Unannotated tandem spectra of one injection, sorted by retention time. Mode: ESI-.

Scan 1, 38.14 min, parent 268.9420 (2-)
164.931	41.6
166.911	100.0
182.942	13.8
184.921	28.1
208.921	59.2
226.932	96.3

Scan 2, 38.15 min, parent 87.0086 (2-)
50.199	8.9
51.923	8.0
53.310	8.4
54.315	8.7
55.162	8.0
55.482	9.1
58.451	9.2
58.709	8.9
67.280	9.9
78.598	10.1
87.009	100.0
99.280	12.2
101.372	10.9
104.013	11.1

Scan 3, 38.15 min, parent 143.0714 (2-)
50.322	4.3
53.693	4.9
54.019	4.1
55.811	3.9
57.034	12.8
57.322	4.4
58.155	4.0
59.013	39.6
64.609	4.6
73.029	9.4
83.050	21.1
96.409	4.7
97.066	11.0
97.944	5.6
99.045	21.2
99.082	33.2
117.262	5.1
121.646	4.5
125.061	23.9
143.071	100.0
146.444	5.8
153.000	4.8

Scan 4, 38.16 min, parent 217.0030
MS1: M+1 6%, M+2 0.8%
59.013	100.0
174.993	42.7
217.003	7.9

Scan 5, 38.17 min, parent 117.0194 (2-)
73.029	100.0
99.009	9.5
117.019	24.5

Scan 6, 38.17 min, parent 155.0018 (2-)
57.034	43.9
65.468	41.7
65.924	42.3
66.312	41.3
67.694	40.3
68.961	41.4
72.993	88.5
95.050	58.1
96.970	54.6
101.930	45.0
111.081	100.0
113.061	87.3
126.302	46.8
138.759	47.7
139.673	50.6
172.958	86.9

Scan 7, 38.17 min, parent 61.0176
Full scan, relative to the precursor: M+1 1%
60.988	8.5
60.993	4.6
61.018	100.0

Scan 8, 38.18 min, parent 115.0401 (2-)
59.013	15.0
71.014	18.8
71.050	100.0
97.030	16.5
115.040	59.5

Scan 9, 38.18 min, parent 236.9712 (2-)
59.013	100.0
133.968	10.0
177.958	4.3
194.982	13.9

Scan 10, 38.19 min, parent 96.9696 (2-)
78.959	100.0
96.970	21.9

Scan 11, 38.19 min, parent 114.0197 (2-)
52.019	5.6
55.885	4.8
57.766	4.7
72.009	11.3
72.993	25.9
75.094	4.1
77.230	4.4
96.009	100.0
97.512	4.7
100.287	5.6
110.641	4.2
114.020	29.6
120.080	5.5
130.834	5.2

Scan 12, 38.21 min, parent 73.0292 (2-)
51.447	0.8
54.228	1.0
57.851	0.9
59.337	0.9
61.889	0.9
62.022	1.0
62.736	0.8
63.740	0.8
70.836	1.0
73.029	100.0
75.806	1.2
80.145	1.0

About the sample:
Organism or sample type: Mus musculus
Acquired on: Thermo Exactive Plus Orbitrap
Treatment: LPS
Time: 9 h
Method: HILIC, negative mode
Genotype: wild type
Material: bone marrow-derived macrophages
Run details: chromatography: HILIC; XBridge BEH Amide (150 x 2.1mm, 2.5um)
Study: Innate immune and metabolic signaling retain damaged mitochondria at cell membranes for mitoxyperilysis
